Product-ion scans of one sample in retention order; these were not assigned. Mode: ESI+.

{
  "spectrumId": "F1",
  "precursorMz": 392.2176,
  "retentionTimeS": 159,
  "msms": [[116.0771,6],[120.0833,21],[120.1219,5],[123.0527,5],[127.0373,6],[136.0802,19],[143.1194,8],[144.9998,5],[149.0267,21],[165.0082,6],[165.0624,6],[166.0877,5],[183.1502,9],[185.0630,6],[185.0989,7],[185.1614,10],[186.0916,6],[186.1328,7],[191.1174,6],[201.1259,14],[211.1407,13],[218.0789,6],[231.1151,6],[233.1260,7],[279.1330,100],[280.1376,9],[295.1531,5],[392.2192,6]]
}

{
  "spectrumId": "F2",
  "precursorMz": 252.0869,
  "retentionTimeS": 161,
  "msms": [[95.0926,8],[103.0594,18],[116.1130,8],[118.0696,18],[120.0856,100],[121.0884,9],[128.0495,7],[144.0940,4],[146.0621,53],[147.0659,9],[147.1168,4],[151.0749,3],[152.1165,4],[153.0033,5],[154.9590,5],[163.1335,5],[164.1244,4],[166.0169,4],[166.9990,3],[173.9869,6],[175.1467,5],[178.0515,8],[188.0731,17],[191.1089,3],[206.0849,10],[207.0895,5],[211.0523,4],[243.0630,4]]
}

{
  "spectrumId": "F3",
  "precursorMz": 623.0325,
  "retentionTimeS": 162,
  "msms": [[204.9758,4],[269.9365,4],[274.9341,4],[287.9474,4],[289.9426,7],[290.9282,4],[291.9408,4],[329.9577,4],[331.9542,13],[333.9490,4],[349.9626,4],[351.9610,10],[353.9542,5],[373.9630,5],[393.9698,25],[395.9670,5],[413.9764,14],[415.9712,16],[455.9882,21],[457.9826,6],[475.9924,23],[477.9889,39],[478.9897,4],[540.0058,100],[541.0103,11],[558.0166,33],[559.0208,4],[623.0324,92]]
}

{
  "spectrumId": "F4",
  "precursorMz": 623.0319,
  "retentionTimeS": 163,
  "msms": [[125.9949,4],[245.9381,3],[267.9425,3],[269.9367,4],[287.9474,5],[289.9416,6],[290.9275,5],[311.9477,4],[329.9565,5],[331.9531,12],[333.9504,4],[351.9610,10],[353.9539,6],[373.9639,4],[393.9695,21],[395.9661,5],[413.9767,17],[415.9732,15],[455.9871,20],[457.9839,7],[475.9937,22],[477.9892,40],[478.9861,4],[540.0051,100],[541.0099,12],[558.0153,34],[559.0193,4],[623.0323,88]]
}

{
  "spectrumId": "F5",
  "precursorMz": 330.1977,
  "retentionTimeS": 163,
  "msms": [[110.0755,26],[116.0742,18],[138.0707,11],[157.0985,4],[164.1204,3],[166.0628,41],[171.1499,10],[173.1296,7],[178.1353,4],[195.1142,5],[199.1440,3],[205.1473,4],[209.1384,11],[213.1241,17],[214.1275,4],[219.1276,4],[220.1071,17],[223.1558,3],[233.1410,28],[234.1451,3],[237.1350,100],[238.1375,10],[243.1690,7],[251.1513,17],[261.1345,44],[262.1373,6],[279.1453,25],[280.1431,5]]
}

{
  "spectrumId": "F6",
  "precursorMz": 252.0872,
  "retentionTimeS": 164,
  "msms": [[103.0614,14],[118.0685,13],[120.0850,100],[128.0558,5],[145.1026,3],[146.0627,40],[147.0666,11],[148.0811,3],[159.1214,2],[164.1206,3],[178.0539,3],[188.0700,15],[189.0775,5],[206.0833,8],[207.0782,3]]
}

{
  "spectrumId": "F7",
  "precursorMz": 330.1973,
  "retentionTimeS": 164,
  "msms": [[110.0762,36],[116.0751,27],[138.0695,10],[164.1227,5],[166.0637,49],[167.0661,5],[171.1507,12],[173.1302,4],[183.1493,3],[185.1684,3],[209.1406,13],[210.1455,4],[213.1253,21],[219.1230,4],[220.1085,27],[221.1171,3],[223.1552,5],[231.1730,4],[233.1400,35],[234.1432,6],[237.1357,100],[238.1375,9],[251.1507,14],[261.1347,50],[262.1357,8],[279.1440,28],[280.1499,4],[287.1882,3]]
}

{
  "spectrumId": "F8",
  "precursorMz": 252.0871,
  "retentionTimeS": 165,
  "msms": [[95.0649,4],[97.0361,4],[103.0595,18],[107.0933,6],[118.0749,4],[120.0614,4],[120.0839,100],[121.0882,13],[127.0977,5],[131.0891,6],[135.0902,7],[141.0745,3],[146.0634,37],[147.0537,3],[149.0287,4],[151.0429,5],[158.0132,3],[158.1071,5],[164.1209,8],[165.1310,5],[171.1221,4],[173.0557,4],[176.1164,3],[177.0643,4],[187.0964,3],[187.1543,4],[188.0755,8],[206.0840,7]]
}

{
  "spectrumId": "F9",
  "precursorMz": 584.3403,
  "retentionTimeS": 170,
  "msms": [[101.0731,11],[116.0751,14],[128.0873,11],[129.0699,11],[146.0930,24],[201.1264,14],[211.1173,10],[213.1264,11],[215.1370,13],[229.1311,21],[239.1119,63],[240.0982,73],[242.1479,16],[257.1237,100],[258.1339,18],[268.0979,14],[270.1445,42],[324.2083,9],[325.1834,37],[326.1906,15],[352.1944,32],[353.1797,32],[354.1982,10],[355.1992,14],[370.2125,36],[371.2047,9],[451.2628,25],[558.0246,11]]
}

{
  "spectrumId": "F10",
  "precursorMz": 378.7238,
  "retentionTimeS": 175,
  "msms": [[110.0768,15],[116.0758,11],[138.0696,6],[166.0663,14],[167.1225,4],[178.1325,3],[195.1143,7],[209.1420,3],[210.1436,6],[213.1232,29],[219.1265,4],[220.1093,8],[223.1574,3],[233.1404,10],[237.1355,57],[238.1369,5],[251.1525,8],[261.1340,35],[262.1392,4],[279.1436,24],[280.1461,4],[294.1816,7],[310.1757,5],[332.2079,7],[350.2178,64],[351.2155,7],[376.1975,100],[377.2016,16]]
}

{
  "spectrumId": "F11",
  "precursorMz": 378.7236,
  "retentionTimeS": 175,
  "msms": [[110.0768,15],[116.0745,16],[138.0697,9],[138.1314,5],[166.0626,23],[167.1259,5],[195.1164,5],[209.1437,7],[210.1463,5],[213.1255,43],[214.1240,5],[220.1088,10],[223.1572,6],[233.1405,19],[237.1358,57],[238.1375,5],[251.1490,8],[261.1346,36],[262.1360,7],[279.1436,32],[280.1472,6],[294.1790,8],[332.2044,5],[334.1854,6],[350.2183,64],[351.2216,18],[376.1973,100],[377.1993,21]]
}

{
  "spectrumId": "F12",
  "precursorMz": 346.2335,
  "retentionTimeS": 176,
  "msms": [[100.1159,2],[101.0766,5],[126.0944,2],[126.1307,6],[132.1048,2],[142.1262,16],[143.1222,12],[152.1107,3],[169.1386,2],[183.1503,3],[187.1455,100],[188.1503,13],[197.1309,2],[215.1187,3],[215.1433,5],[233.1494,6],[234.1501,4],[246.1932,2]]
}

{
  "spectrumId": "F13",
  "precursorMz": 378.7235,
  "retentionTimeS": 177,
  "msms": [[110.0756,22],[116.0734,13],[126.0577,11],[129.1060,8],[136.0771,6],[138.0696,11],[138.1300,10],[158.1237,6],[166.0627,30],[185.0977,7],[196.0955,6],[210.1469,6],[213.1263,61],[220.1052,22],[233.1400,28],[237.1333,95],[238.1383,8],[251.1507,19],[261.1347,48],[262.1381,8],[265.1308,9],[279.1472,45],[280.1524,9],[294.1771,8],[350.2190,79],[351.2204,12],[376.1978,100],[377.2000,19]]
}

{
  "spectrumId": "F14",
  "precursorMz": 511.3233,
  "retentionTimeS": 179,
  "msms": [[116.0737,18],[136.0791,25],[140.0739,8],[155.1198,59],[173.1329,10],[183.1134,98],[185.0942,9],[185.1620,10],[187.1121,12],[197.1329,8],[207.1117,14],[211.1093,13],[213.1253,18],[222.0763,92],[227.1353,16],[229.1590,9],[232.0650,12],[237.1233,8],[240.1336,10],[242.1517,12],[243.0931,9],[250.0719,12],[268.1663,100],[269.1649,24],[286.1434,10],[339.2018,64],[340.1978,24],[354.1228,12]]
}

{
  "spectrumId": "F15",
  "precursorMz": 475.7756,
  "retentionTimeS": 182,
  "msms": [[110.0757,11],[120.0846,5],[126.0606,6],[138.1280,4],[169.1321,3],[187.1440,6],[195.1136,14],[213.1247,100],[214.1307,7],[215.1333,7],[217.1004,4],[233.1667,8],[234.1230,5],[245.0963,4],[262.1164,4],[262.1348,4],[263.1333,5],[294.1798,6],[310.1758,27],[311.1859,4],[363.2390,8],[378.2189,3],[391.2318,10],[392.2367,4],[403.2469,6],[408.2437,3],[431.2351,10],[432.2300,4]]
}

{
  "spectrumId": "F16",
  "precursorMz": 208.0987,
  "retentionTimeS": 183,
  "msms": [[103.0609,10],[105.0522,7],[105.0745,100],[106.0807,5],[109.1017,10],[130.0741,10],[131.0568,6],[132.0505,7],[143.0891,9],[148.0814,27],[149.0620,5],[151.0653,7],[180.0674,7],[185.0965,6],[191.1172,7]]
}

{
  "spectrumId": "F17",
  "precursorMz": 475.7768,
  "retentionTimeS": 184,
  "msms": [[110.0764,7],[116.0761,11],[126.0577,10],[138.1309,4],[187.1389,3],[195.1146,13],[197.1270,4],[200.1028,3],[213.1244,100],[214.1313,8],[215.1397,5],[217.0965,4],[233.1645,6],[234.1582,4],[247.1315,4],[262.1104,5],[272.1040,7],[294.1746,3],[295.1722,3],[310.1770,29],[311.1833,3],[334.2006,5],[363.2428,4],[391.2361,12],[403.2459,5],[431.2442,12],[432.2485,7],[458.1091,3]]
}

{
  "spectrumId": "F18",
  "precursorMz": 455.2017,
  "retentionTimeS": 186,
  "msms": [[105.0736,4],[120.0851,5],[132.0846,44],[133.0880,6],[147.0327,3],[155.1214,3],[175.1202,2],[178.0880,100],[179.0910,7],[200.1400,18],[201.1240,3],[228.1313,3],[245.1658,2],[250.1073,4],[278.1031,14],[279.1059,3],[291.1725,4],[296.1132,57],[297.1151,11],[455.2008,3]]
}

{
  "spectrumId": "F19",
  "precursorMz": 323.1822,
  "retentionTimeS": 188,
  "msms": [[107.0062,5],[110.0669,4],[130.0939,4],[136.0742,4],[145.1034,5],[150.0889,4],[153.1350,6],[159.0943,4],[159.1346,4],[178.0456,5],[180.1410,5],[181.0909,5],[186.1142,5],[201.0370,4],[216.1272,5],[227.0759,5],[227.1220,5],[237.0842,6],[241.0851,5],[246.1550,4],[246.2045,5],[269.0907,5],[270.1130,5],[302.0756,4],[305.1539,4],[321.1312,10],[321.1724,8],[323.1835,100]]
}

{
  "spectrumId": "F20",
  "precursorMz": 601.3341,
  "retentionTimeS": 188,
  "msms": [[116.0769,7],[120.0838,3],[127.1160,3],[166.0941,4],[170.0550,3],[203.1191,3],[211.1425,6],[213.1237,100],[214.1294,4],[230.1301,5],[231.1148,20],[237.1296,3],[243.1444,3],[248.1403,38],[257.1232,8],[258.1237,7],[276.1355,16],[277.1367,4],[279.1545,4],[291.1559,4],[321.1221,3],[323.1755,3],[326.1769,3],[335.1417,3],[371.2094,9],[372.2089,4],[389.2139,10],[390.2221,3]]
}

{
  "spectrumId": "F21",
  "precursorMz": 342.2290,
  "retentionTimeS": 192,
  "msms": [[98.0761,19],[102.0966,20],[105.0776,34],[109.0708,22],[113.0992,24],[123.0861,24],[123.1129,32],[129.0786,30],[131.0618,35],[136.0814,27],[149.0667,51],[149.1003,25],[151.0760,46],[165.0582,19],[169.0873,31],[176.0830,21],[179.0706,24],[185.0975,28],[185.1653,43],[204.0630,28],[217.1663,27],[243.1718,38],[245.1543,51],[254.0887,20],[259.0540,25],[263.1619,40],[323.1872,100],[324.1871,32]]
}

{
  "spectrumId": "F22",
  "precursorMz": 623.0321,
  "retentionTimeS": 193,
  "msms": [[287.9460,4],[289.9439,7],[291.9366,4],[331.9541,13],[351.9584,8],[353.9543,5],[373.9643,4],[393.9705,20],[395.9661,4],[413.9757,15],[415.9734,13],[455.9865,18],[457.9832,6],[475.9933,20],[477.9882,37],[478.9913,4],[540.0053,100],[541.0078,11],[558.0165,35],[623.0326,100]]
}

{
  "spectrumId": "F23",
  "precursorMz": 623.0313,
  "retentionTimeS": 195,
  "msms": [[269.9372,4],[289.9419,9],[331.9539,11],[333.9491,4],[351.9599,7],[353.9571,4],[391.9763,4],[393.9699,20],[395.9655,4],[413.9767,15],[415.9718,12],[455.9863,17],[457.9827,6],[475.9932,23],[477.9882,40],[478.9859,5],[540.0062,100],[541.0086,12],[558.0164,34],[559.0206,4],[623.0321,100]]
}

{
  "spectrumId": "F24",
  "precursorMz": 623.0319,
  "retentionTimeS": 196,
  "msms": [[269.9374,4],[287.9508,4],[289.9419,7],[331.9543,11],[333.9501,4],[351.9587,10],[353.9547,4],[373.9647,4],[391.9729,4],[393.9695,22],[413.9746,13],[415.9724,13],[455.9848,19],[457.9850,6],[475.9929,21],[477.9877,41],[478.9867,4],[540.0051,97],[541.0082,10],[558.0164,29],[559.0225,4],[623.0314,100]]
}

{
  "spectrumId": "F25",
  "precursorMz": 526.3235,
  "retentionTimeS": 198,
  "msms": [[116.0755,7],[140.0533,2],[153.1314,2],[156.0812,4],[157.1040,3],[169.1347,16],[173.1320,22],[183.1498,3],[186.1016,3],[197.1333,12],[198.1273,3],[199.1397,3],[201.1249,15],[209.1652,3],[211.1466,9],[213.1245,100],[214.1272,5],[215.1387,30],[229.0949,2],[239.1278,3],[245.0919,3],[263.1541,3],[270.1811,3],[281.1231,3],[312.1944,2],[423.1970,6],[464.2490,2],[482.2715,4]]
}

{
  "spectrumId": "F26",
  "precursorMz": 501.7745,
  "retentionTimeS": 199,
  "msms": [[110.0760,9],[116.0731,4],[120.0860,4],[126.0590,7],[155.0846,5],[167.1204,6],[171.1151,28],[172.1161,6],[183.1482,4],[195.1150,13],[199.1085,13],[213.1247,100],[214.1276,7],[251.1478,5],[278.1532,4],[285.1346,4],[296.1575,6],[310.1758,54],[311.1774,9],[359.2042,5],[382.1855,22],[383.1924,5],[426.2147,10],[451.2426,6],[467.2765,6],[479.2381,15],[480.2448,6],[495.2673,11]]
}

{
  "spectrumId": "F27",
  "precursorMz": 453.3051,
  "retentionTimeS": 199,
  "msms": [[120.0828,7],[130.0894,50],[131.0909,6],[146.0984,4],[183.1504,5],[189.0947,3],[191.1240,3],[192.1036,6],[199.1821,13],[209.0821,3],[211.1461,3],[213.1266,4],[222.1112,3],[227.1404,100],[227.1801,5],[228.1430,17],[243.0901,5],[249.1446,4],[251.1208,3],[267.1173,3],[273.1620,3],[287.1017,3],[293.1482,5],[296.1143,3],[305.1991,5],[340.1412,5],[379.0702,3],[381.1542,3]]
}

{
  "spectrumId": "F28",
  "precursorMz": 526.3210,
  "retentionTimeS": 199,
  "msms": [[111.0667,3],[116.0777,9],[120.0849,6],[121.0927,3],[132.0771,3],[149.0678,5],[173.1304,28],[174.1384,5],[183.1511,3],[185.1005,7],[187.0858,3],[195.1160,4],[197.1305,9],[201.1233,15],[202.1228,3],[211.1565,3],[213.1242,100],[214.1276,8],[215.1407,21],[229.1585,4],[263.1552,3],[275.1254,3],[282.1451,5],[296.1938,5],[299.1739,3],[311.1152,3],[331.0731,3],[482.2699,4]]
}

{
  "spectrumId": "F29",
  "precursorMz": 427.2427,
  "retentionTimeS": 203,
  "msms": [[95.0544,21],[109.1070,14],[113.1024,23],[123.1207,22],[127.1159,22],[130.0526,85],[131.0568,23],[133.0688,28],[137.0607,19],[147.0771,26],[149.0632,56],[151.0781,100],[152.0796,19],[165.0546,39],[167.0747,24],[169.0865,62],[184.0903,16],[185.0997,21],[185.1308,16],[193.0887,35],[199.1469,23],[203.1403,16],[217.1624,21],[227.1462,42],[245.1533,58],[263.1638,92],[264.1718,23],[281.1718,55]]
}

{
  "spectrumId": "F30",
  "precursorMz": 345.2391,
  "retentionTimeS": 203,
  "msms": [[103.0619,3],[112.0872,2],[114.0947,7],[114.1318,100],[115.1358,7],[120.0856,26],[124.0903,3],[137.0687,2],[142.0871,8],[143.0872,5],[146.1195,2],[149.0991,3],[155.0364,2],[158.0011,3],[175.1207,14],[176.1200,5],[185.1066,21],[186.1069,4],[187.1288,3],[198.0842,3],[203.1076,2],[218.0934,2],[233.1675,33],[261.1614,11],[262.1630,3],[271.1757,7],[288.2036,12],[289.2090,5]]
}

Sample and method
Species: Trachymyrmex septentrionalis fungus garden with Trichoderma
Acquired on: impact
Sample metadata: extract: dichloromethane-methanol 2:1; treatment: Trichoderma sp. JKS1879; material: fungus garden
Dataset: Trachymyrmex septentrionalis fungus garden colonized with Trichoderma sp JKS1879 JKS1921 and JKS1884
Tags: Fungus garden, Trichoderma
